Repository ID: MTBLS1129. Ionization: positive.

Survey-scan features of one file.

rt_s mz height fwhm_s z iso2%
480 279.093 6.6e4 20 1 -
480 125.984 3.2e4 1 - -
481 520.378 1.8e5 4 1 4
481 542.357 6.1e4 4 1 -
481 406.328 1.5e5 5 1 -
481 338.342 9.7e4 5 1 -
481 675.542 8.6e4 15 1 7
486 198.185 7.9e4 86 1 -
488 701.559 5.4e4 17 - -
488 537.338 4.0e4 31 1 -
488 782.565 1.0e6 4 1 12
488 808.582 4.2e5 8 1 27
488 780.551 3.1e5 3 1 -
488 725.554 2.9e5 3 1 9
488 830.566 2.8e5 3 1 27
488 806.564 2.3e5 3 - -
488 723.539 1.6e5 3 1 -
488 697.523 1.2e5 13 1 6
488 778.534 9.3e4 3 1 -
488 752.522 5.1e4 4 1 -
488 493.314 4.9e4 59 - -
488 782.851 3.5e4 3 1 -
488 581.364 3.5e4 16 1 -
488 768.577 3.4e4 3 1 -
489 804.554 6.9e5 3 1 -
489 385.235 5.1e5 3 1 2
489 828.550 7.8e4 3 1 -
489 449.286 4.4e4 71 1 5
489 766.554 3.5e4 3 1 -
489 405.261 3.1e4 84 - -
489 363.252 6.3e4 3 1 -
490 473.264 3.1e4 6 1 -
493 473.299 1.4e5 3 1 3
493 451.317 8.1e4 3 1 3
493 284.295 3.5e4 4 1 -
511 605.437 3.4e4 4 - -
511 561.414 4.1e4 3 1 6
511 517.386 3.1e4 4 1 6
515 413.266 5.4e5 3 1 2
515 391.283 6.8e4 3 1 7
525 338.342 5.3e5 3 1 2
540 279.093 5.3e4 1 - -
570 279.093 5.5e4 2 - -
573 553.392 2.9e5 4 1 6
573 531.407 1.6e5 4 1 7
600 279.093 5.6e4 1 - -
600 304.299 4.6e4 3 - -
600 278.112 4.1e4 3 - -
611 429.373 5.7e4 5 1 10
630 279.093 5.4e4 2 - -
630 369.351 4.5e4 1 1 -
633 125.086 3.1e4 7 - -
633 102.128 3.7e4 6 1 -
635 144.984 2.1e6 2 1 45
635 103.956 1.3e6 2 1 41
635 405.262 5.6e4 2 1 -
635 413.266 5.4e4 2 1 -
635 147.104 3.7e4 2 - -
635 106.059 3.1e4 2 1 -
635 124.088 4.4e5 6 - -
635 493.315 9.2e4 3 1 4
635 537.339 8.9e4 3 1 5
635 449.288 8.4e4 3 1 4
635 581.367 7.5e4 2 1 -
635 625.389 5.0e4 2 1 -
635 165.112 4.0e4 1 - -
635 158.964 3.5e4 3 - -
635 118.123 3.5e4 5 - -
635 247.167 7.4e4 1 - -
635 261.130 3.8e4 3 1 -
636 725.558 1.7e6 1 1 8
636 850.552 7.1e5 1 1 8
636 876.570 2.7e5 1 1 20
636 798.543 2.1e5 1 - -
636 848.542 1.8e5 2 - -
636 741.529 6.2e4 1 - -
636 874.553 6.2e4 1 - -
636 828.548 5.8e4 1 - -
636 349.184 5.7e4 2 - -
636 230.141 5.2e4 1 - -
636 666.481 4.7e4 2 - -
636 723.494 4.2e4 2 - -
636 808.867 3.9e4 1 - -
636 305.157 3.1e4 2 - -
636 782.566 3.5e6 2 1 -
636 808.582 1.5e6 2 1 -
636 780.551 1.2e6 2 1 -
636 806.565 6.6e5 2 1 -
636 832.580 3.2e5 2 1 -
636 754.536 2.5e5 2 1 30
636 804.549 1.5e5 2 1 -
636 782.851 1.2e5 2 - -
636 834.591 1.1e5 2 - -
636 768.574 1.0e5 2 - -
636 282.907 6.1e4 1 - -
636 766.570 5.5e4 2 - -
636 728.525 5.1e4 2 1 21
636 830.562 5.0e4 2 - -
636 784.580 1.2e6 2 1 -
636 810.595 8.2e5 2 1 18
636 214.918 3.3e5 2 - -
636 255.945 9.3e4 2 - -
636 744.587 7.4e4 3 1 -
636 703.844 7.2e4 2 - -
636 751.053 6.4e4 2 1 -
636 844.535 6.1e4 2 1 -
636 792.567 5.7e4 1 - -
636 344.875 5.5e4 1 - -
636 786.883 4.6e4 2 - -
636 232.927 4.0e4 2 - -
636 474.833 4.0e4 1 - -
636 198.941 3.6e4 2 - -
636 778.547 3.6e4 2 2 -
636 764.059 3.5e4 1 2 -
636 763.608 3.5e4 2 - -
636 760.582 5.7e6 2 1 6
636 786.600 2.5e6 2 1 20
636 703.572 2.3e6 2 1 9
636 758.571 2.1e6 2 1 -
636 371.264 5.1e5 2 2 -
636 732.555 4.6e5 2 1 23
636 399.772 4.2e5 2 2 -
636 760.863 2.1e5 2 1 -
636 412.779 1.7e5 2 2 -
636 398.765 1.7e5 2 2 -
636 813.678 1.6e5 3 1 19
636 504.344 1.6e5 2 1 -
636 772.615 1.1e5 1 1 55
636 724.522 9.7e4 2 - -
636 706.540 9.5e4 2 - -
636 184.073 9.2e4 2 - -
636 411.770 8.6e4 2 2 -
636 744.597 8.6e4 2 1 -
636 750.542 8.1e4 2 1 57
636 321.209 6.5e4 2 - -
636 506.359 6.5e4 2 1 -
636 424.778 5.9e4 2 2 -
636 319.194 5.4e4 2 1 -
636 742.536 5.4e4 2 1 -
636 836.615 5.0e4 2 1 24
636 391.779 4.9e4 2 2 -
636 426.319 4.9e4 2 2 -
636 362.250 4.9e4 1 - -
636 464.748 4.9e4 2 2 -
636 770.613 4.4e4 2 1 -
636 380.271 3.3e4 2 2 -
636 502.324 3.2e4 2 - -
637 139.989 3.1e5 3 - -
637 478.327 2.2e5 3 1 -
637 746.598 1.2e5 2 1 19
637 141.984 1.0e5 3 - -
637 343.286 4.4e4 2 2 -
637 385.754 4.0e4 3 2 -
637 98.961 5.3e4 3 - -
637 230.889 3.9e4 10 - -
637 137.987 8.0e4 6 - -
637 165.987 3.6e4 3 - -
638 96.962 5.9e4 8 - -
638 230.141 4.2e4 3 - -
638 172.957 4.7e4 4 - -
638 230.138 4.1e4 2 - -
638 131.929 3.2e4 4 - -
639 124.086 6.4e4 5 - -
639 142.977 5.3e4 9 - -
639 81.522 3.4e4 9 - -
639 89.508 3.8e4 21 - -
640 128.951 2.3e5 39 - -
640 169.977 3.1e4 27 - -
640 112.956 3.3e4 14 - -
641 158.961 9.7e4 15 - -
642 219.899 3.6e4 9 - -
642 130.967 3.6e5 14 1 -
642 97.992 9.2e4 14 - -
642 125.987 2.7e5 16 - -
643 208.943 3.8e4 14 - -
654 113.964 4.4e5 37 - -
656 154.992 8.5e4 29 - -
660 214.917 1.2e6 1 - -
660 84.958 9.8e5 1 - -
660 232.927 1.1e5 2 - -
660 298.041 9.5e4 1 - -
660 279.093 7.2e4 2 1 -
660 213.982 4.9e4 4 - -
660 241.977 3.9e4 2 - -
660 316.053 3.5e4 2 - -
660 141.960 3.5e5 37 - -
660 182.985 5.4e4 26 - -
666 159.968 8.4e4 44 - -
690 214.917 1.1e6 1 - -
690 84.958 1.1e6 1 - -
690 344.876 2.0e5 2 - -
690 298.042 1.2e5 1 1 -
690 279.093 6.8e4 1 - -
690 316.052 4.2e4 1 - -
690 88.951 3.1e4 1 - -
